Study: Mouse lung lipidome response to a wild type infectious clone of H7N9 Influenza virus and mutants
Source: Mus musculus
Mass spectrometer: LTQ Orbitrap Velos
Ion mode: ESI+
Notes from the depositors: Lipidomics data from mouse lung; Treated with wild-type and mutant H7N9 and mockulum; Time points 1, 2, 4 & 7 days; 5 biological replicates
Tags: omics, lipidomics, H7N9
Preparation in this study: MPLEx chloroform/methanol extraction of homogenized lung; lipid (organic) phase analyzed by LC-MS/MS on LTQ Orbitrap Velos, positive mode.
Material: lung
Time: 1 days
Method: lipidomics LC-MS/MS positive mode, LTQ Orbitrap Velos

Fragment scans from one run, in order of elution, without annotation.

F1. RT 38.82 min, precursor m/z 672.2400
223.0797:97 355.0670:254 356.0592:252 357.0555:481 371.1046:249 372.0787:169 373.0859:372 445.1755:75 446.2073:89 447.1370:273 579.2029:64 594.0413:131 595.1212:999 609.1746:197

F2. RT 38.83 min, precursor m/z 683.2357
441.4609:188 498.5952:343 520.8356:253 558.5746:209 559.5218:269 561.5425:209 585.4966:259 602.6993:182 624.5759:314 625.6956:270 637.4542:260 638.4395:999 664.6349:188 665.5941:492

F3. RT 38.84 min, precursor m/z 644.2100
223.0846:83 225.0112:36 355.1098:117 356.1250:72 357.0939:195 371.1006:180 372.1140:115 373.0959:278 445.1551:56 446.1824:47 447.1470:180 579.2058:44 595.0386:999 609.1843:147

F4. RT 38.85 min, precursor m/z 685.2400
340.9935:105 341.9428:116 355.1090:150 355.9916:178 429.0429:597 430.1600:999 446.0965:47 449.3964:59 505.4552:58 506.3431:57 580.1816:64 626.9047:73 666.6140:48 667.3749:130

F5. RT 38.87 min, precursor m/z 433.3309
85.0963:328 99.0896:136 127.0623:651 141.0525:674 148.9875:62 275.0679:945 275.6984:43 287.7993:28 289.0825:999 293.1305:213 307.1318:229 320.9438:40 322.9156:31

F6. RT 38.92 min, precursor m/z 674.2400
224.9984:108 356.0861:102 357.1312:332 358.0586:185 359.1281:203 371.0539:84 373.0800:299 374.1870:158 375.0944:189 447.2083:141 448.2150:95 449.1529:180 597.0612:999 611.1920:199

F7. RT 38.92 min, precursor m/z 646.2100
237.0792:833 238.0793:431 239.0767:999 283.0497:279 285.0088:450 287.0061:991 288.0054:306 299.0600:318 301.0572:734 356.0695:233 357.0685:792 358.0683:437 359.0646:668 361.0251:348

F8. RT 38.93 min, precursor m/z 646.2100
224.9897:55 357.0448:154 358.0972:53 359.0469:94 372.0815:53 373.0636:220 374.0672:97 375.0450:173 447.0812:88 448.1646:61 449.0941:119 581.2676:50 597.0228:999 611.1841:146

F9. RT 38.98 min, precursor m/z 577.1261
221.0336:905 237.1277:156 265.2298:297 281.0053:527 355.0429:904 415.1222:515 475.3605:138 489.1494:469 503.4352:185 519.2737:150 541.3252:157 558.3461:202 559.4675:999 560.4363:406

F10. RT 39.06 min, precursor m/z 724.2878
360.2701:227 361.3388:390 364.3181:999 365.2939:238 366.3506:141 390.3779:169 539.4155:461 583.6371:620 604.4777:135 626.6365:214 665.5286:206 679.5588:408 706.5829:703 707.5494:270

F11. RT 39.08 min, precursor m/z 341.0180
183.0707:112 265.2015:114 267.2578:168 280.2530:107 281.1733:458 285.2454:254 295.2847:123 296.0663:198 299.1759:206 305.1793:126 322.2177:237 323.2478:659 324.9008:999 326.0196:470

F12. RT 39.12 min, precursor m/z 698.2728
295.1300:230 335.3122:401 347.2087:364 364.2395:999 369.1678:138 557.5787:193 600.5151:729 617.6743:346 635.5679:192 639.4369:791 640.5702:131 653.3848:364 680.5815:540 681.4862:158

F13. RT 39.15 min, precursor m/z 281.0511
105.0853:97 113.0934:74 139.0713:110 206.9531:111 221.1292:633 223.0441:68 225.1157:105 235.1757:233 237.1647:71 238.9961:100 245.1938:291 262.2897:70 263.2062:999 264.1448:184

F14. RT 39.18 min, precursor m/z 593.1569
194.9499:322 281.1072:222 355.0182:999 371.0884:179 399.2506:267 446.1326:124 452.8020:148 461.3199:135 488.2007:115 535.4514:195 548.4941:159 574.6116:224 575.5309:708 576.4805:163

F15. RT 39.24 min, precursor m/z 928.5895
268.9789:36 286.9901:999 287.9931:150 305.0007:40

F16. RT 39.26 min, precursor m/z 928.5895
286.9211:262 287.9194:40 623.5024:999 664.5773:34 883.5962:32 910.5536:26

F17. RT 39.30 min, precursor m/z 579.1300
221.1013:191 223.0857:172 281.1617:151 283.1075:164 357.1797:179 417.0951:282 491.0961:213 519.4397:229 521.3774:238 533.5460:179 534.5258:193 560.5302:375 561.5389:999 563.0180:636

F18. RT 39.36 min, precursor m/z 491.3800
401.0953:21 402.9747:135 417.2212:34 431.4615:47 445.4289:144 446.3326:999 447.3362:31 473.3577:253 474.3404:27 475.2086:29 483.1278:25

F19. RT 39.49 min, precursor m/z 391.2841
71.0463:113 113.0842:369 148.9742:987 167.0004:197 260.9937:231 279.1095:999 373.3003:48

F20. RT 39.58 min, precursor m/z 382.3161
103.0415:999 175.0993:564 249.1204:25 277.1991:20 296.8029:21 301.0623:20 319.2276:34 322.2486:23 337.1518:285 341.1058:20 346.3404:41 347.2680:28 364.2533:325 365.3794:62

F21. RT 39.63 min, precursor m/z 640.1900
91.0991:139 100.1125:218 195.9682:112 223.0621:197 281.0512:672 297.0821:429 299.0617:999 341.3089:187 355.0688:889 410.0437:117 429.8742:144 432.9424:105 455.3347:312 464.9295:121

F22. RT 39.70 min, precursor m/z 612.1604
149.0449:325 221.0844:358 223.0801:153 239.0947:130 281.0508:180 283.0487:137 285.0099:384 287.0065:300 299.0622:228 301.0587:175 355.0692:657 356.0699:423 357.0677:999 402.9836:176

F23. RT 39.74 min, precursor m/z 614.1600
281.0546:124 282.0769:65 283.1905:159 297.0715:142 298.0852:63 299.0270:221 301.0625:50 357.0755:173 359.1090:84 375.1729:50 569.2967:61 595.4102:60 596.9418:999 597.7440:93

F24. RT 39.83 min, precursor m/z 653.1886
195.0567:208 341.2896:268 447.2437:650 468.4113:452 577.4326:231 589.6981:426 590.5495:236 595.5463:355 597.3573:259 608.5805:334 634.8027:276 635.4527:999 636.3936:472 637.1979:268

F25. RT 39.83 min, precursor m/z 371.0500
116.9680:148 159.0149:29 192.8974:23 195.0358:999 268.9496:84 310.9968:100 329.0074:111 353.0436:46 371.0544:61

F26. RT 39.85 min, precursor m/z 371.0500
128.9757:118 147.0761:104 194.9947:215 203.1328:36 241.1510:79 259.1546:393 295.0775:130 311.0234:107 325.2021:47 326.2484:49 329.0138:999 353.1369:256 354.1982:40 355.1080:678

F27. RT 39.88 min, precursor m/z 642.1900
281.0146:382 282.9499:347 297.0663:392 298.1618:178 299.0109:619 355.1719:502 357.0954:179 371.1090:831 373.1064:286 445.1622:521 579.3876:148 593.0683:999 597.0198:846 624.3670:155

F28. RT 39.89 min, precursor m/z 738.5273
198.9521:89 267.2256:100 313.3112:156 328.2120:110 375.2500:535 553.5554:224 566.4691:125 597.5461:999 675.7050:146 678.7507:77 680.4293:93 693.5433:324 720.5898:529 721.4990:207

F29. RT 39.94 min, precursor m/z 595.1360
183.9810:410 281.1257:55 297.2323:54 355.1041:107 531.4326:129 535.4938:54 537.4238:159 539.5259:80 549.4956:119 550.4584:185 559.5419:86 576.4725:982 577.5750:999 578.4879:174

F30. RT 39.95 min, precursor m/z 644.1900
223.1153:122 283.1028:137 299.0578:246 301.0749:143 355.0786:155 357.0389:244 371.1598:138 372.2348:119 373.1021:306 595.0854:999 598.4918:134 599.1375:268 609.2055:168 626.4957:172

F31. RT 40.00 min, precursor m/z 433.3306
99.0878:122 127.0883:500 141.0827:527 148.9601:156 275.0685:911 289.0935:999 289.7473:28 293.1040:144 307.1799:137 320.9290:36 322.9730:30

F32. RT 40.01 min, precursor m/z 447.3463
85.0710:210 99.0907:104 141.0629:585 148.9351:77 166.9675:87 287.8988:23 289.0605:715 307.1127:999 307.8255:37 429.3132:26 430.9682:171

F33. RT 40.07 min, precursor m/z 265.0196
131.0989:57 149.1085:104 163.1503:91 167.1975:68 191.2429:59 195.1082:81 205.0781:125 209.1872:54 219.1654:105 221.2168:69 223.1902:65 229.1700:79 237.2103:96 247.1425:999

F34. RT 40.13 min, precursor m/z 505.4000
281.0782:317 283.0481:316 415.1635:259 417.0202:328 442.2761:184 445.4331:183 446.2358:161 447.3525:369 460.2032:835 487.3299:999 488.3170:260 489.0837:440 490.0437:167 497.0516:230

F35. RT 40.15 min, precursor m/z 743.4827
194.9410:999 413.2027:38 487.2862:42 507.3603:28 549.5192:810 571.5095:922 572.2404:21 589.6058:117 645.6100:25 725.6135:39

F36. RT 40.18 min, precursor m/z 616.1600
281.0981:82 283.0708:171 284.0916:67 285.0214:121 297.1468:158 298.0756:97 299.0943:270 301.0598:212 357.1513:93 359.0724:118 553.5416:76 597.7239:168 598.6141:525 599.2849:999

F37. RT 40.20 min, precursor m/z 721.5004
184.0511:463 185.0847:113 536.4597:174 549.4747:206 578.6536:201 591.4023:148 597.6407:134 621.3876:240 622.4648:999 623.5253:215 658.6117:107 662.7107:120 663.5720:171 703.4878:785

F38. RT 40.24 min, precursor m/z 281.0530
169.0646:81 183.1519:54 205.2110:53 207.2386:51 221.1993:299 223.1519:69 225.1926:70 235.1444:75 245.2247:229 253.2460:67 262.1606:52 263.1443:999 264.2395:66 264.9809:60

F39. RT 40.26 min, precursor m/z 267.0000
123.1122:150 155.1000:57 165.1188:46 166.9097:40 169.0706:201 179.2167:33 193.0807:75 207.2622:66 209.1666:126 211.0912:185 221.1569:120 231.1984:124 249.1894:999 250.1001:32

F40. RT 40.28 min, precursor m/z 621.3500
161.0180:37 224.9964:190 229.0206:103 238.9972:156 281.0916:50 295.1828:41 337.1567:157 351.1785:42 415.1342:999 416.1295:81 433.1553:37 509.2493:72 565.2914:343 603.4214:44

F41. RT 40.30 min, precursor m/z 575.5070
123.1189:100 135.1033:146 149.0517:110 161.1354:114 163.1461:112 175.1938:140 239.1661:477 245.2127:133 263.2024:673 319.2414:999 501.4582:228 519.4722:151 557.4377:337 558.3894:102

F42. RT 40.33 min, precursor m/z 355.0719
103.0475:999 104.0181:96 175.0200:643 176.0583:159 255.1279:75 266.9677:985 267.8677:61 285.0595:66 297.1534:33 299.1487:45 336.1431:72 337.1892:477 338.2664:165 339.0478:38

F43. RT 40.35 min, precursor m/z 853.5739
387.2037:223 417.0556:160 525.3192:262 623.7288:236 668.6921:932 712.6263:163 721.7622:185 752.6471:174 766.4907:456 790.5719:185 795.6737:999 821.4922:230 835.6292:834 836.7052:218

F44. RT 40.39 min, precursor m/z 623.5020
143.0292:94 157.1067:86 159.1275:85 169.0414:104 171.0736:87 185.0576:92 199.1824:104 211.0921:85 239.1937:171 293.1854:106 313.2547:999 367.2695:218 567.4438:127 623.5110:507

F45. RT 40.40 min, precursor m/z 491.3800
403.0548:87 431.2581:21 445.4558:101 446.3309:999 447.2868:25 473.4589:123 474.3683:26

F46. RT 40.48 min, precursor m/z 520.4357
123.0218:80 237.0670:73 355.9313:104 385.2891:91 390.2777:123 417.2142:72 430.1292:329 439.3066:73 457.2570:175 475.2293:999 502.3396:757 503.4048:833 504.1232:362 505.2172:91

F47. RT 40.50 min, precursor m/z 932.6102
310.0748:133 422.3542:160 626.3560:656 627.5360:888 671.4365:253 672.6196:999 747.2932:151 786.6080:154 870.4601:269 872.7020:300 874.5710:316 887.7161:168 896.3839:320 914.6273:408

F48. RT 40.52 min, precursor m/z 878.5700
286.9537:505 573.4647:93 608.4191:68 623.5620:95 693.6511:511 760.5367:83 791.4784:999 792.4933:129 804.5961:70 818.6384:92 820.7996:104 844.7809:113 860.6868:209 861.8350:110

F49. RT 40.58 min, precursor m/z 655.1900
195.0462:161 341.2543:371 460.2090:202 550.2925:192 563.5535:170 574.5106:179 591.7841:347 592.5715:241 594.7869:179 609.6216:169 610.5343:253 636.5946:190 637.5753:999 638.5325:441

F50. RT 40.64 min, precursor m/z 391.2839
113.0971:380 148.9717:999 166.9688:181 260.3090:31 261.1167:194 279.1164:956 373.3338:79

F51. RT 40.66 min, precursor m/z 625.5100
171.1566:37 203.2327:36 213.1451:41 239.2383:35 241.2210:36 313.2632:103 314.2508:134 315.2620:44 339.2439:999 340.1262:42 369.3558:55 519.2118:56 520.1486:319 607.6359:41

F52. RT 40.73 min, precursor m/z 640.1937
281.0325:728 297.0672:852 298.9358:453 355.1574:401 371.1239:155 372.9890:206 582.4077:62 583.2994:46 593.0334:51 595.0446:999 595.6777:59 621.6891:77 622.4370:83 623.5654:69

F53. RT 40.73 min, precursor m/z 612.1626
149.0445:41 207.0310:30 221.0874:41 223.0633:467 225.0422:153 281.0508:733 285.0091:128 287.0036:33 297.0817:106 299.0613:836 355.0694:999 356.0720:35 357.0651:117 549.4662:34

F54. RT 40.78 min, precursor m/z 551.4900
123.0510:234 135.0931:213 219.2415:248 220.2798:248 221.2393:201 237.1823:751 238.2041:999 239.1642:889 240.2335:677 241.2947:289 294.2701:186 295.1487:230 533.4612:446 534.1695:271

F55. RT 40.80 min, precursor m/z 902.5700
286.9476:999 305.0456:46 455.3607:113 456.3920:73 469.3857:51 470.4388:82 603.6104:52 639.5741:45 647.1854:90 766.5645:116 815.5784:83 844.5658:406 884.6653:186 885.6677:76

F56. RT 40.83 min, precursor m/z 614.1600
223.0635:608 224.0630:155 225.0591:277 281.0508:620 282.0517:204 283.0481:446 285.0138:89 299.0617:698 300.0628:264 301.0592:612 355.0705:670 356.0702:397 357.0674:999 447.0582:70

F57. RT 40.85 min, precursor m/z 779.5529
231.0014:144 339.3593:149 386.4667:108 525.2395:731 549.5633:166 594.5283:141 607.4730:131 625.6301:333 716.6669:131 719.2600:90 734.6244:148 744.5759:92 760.6846:192 761.5347:999

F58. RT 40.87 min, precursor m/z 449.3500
85.1135:459 99.1303:241 141.0538:800 142.0668:812 143.0920:157 289.0662:265 290.1905:776 291.1631:682 307.1719:269 308.1742:668 309.1597:999 313.2888:375 404.1990:113 431.3258:209

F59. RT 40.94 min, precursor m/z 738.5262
364.2625:342 375.2071:567 403.4513:185 553.6406:359 566.6729:255 576.3843:216 597.4688:366 610.3279:254 675.7404:234 680.7103:166 693.5950:395 703.5350:256 720.5647:999 721.6044:245

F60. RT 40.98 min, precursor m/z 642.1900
194.9969:334 281.0156:177 282.0876:198 283.0958:284 355.1782:341 357.1473:271 371.1798:480 445.1745:238 577.2244:183 579.5275:184 593.1704:999 596.8883:587 597.5627:192 607.0498:276
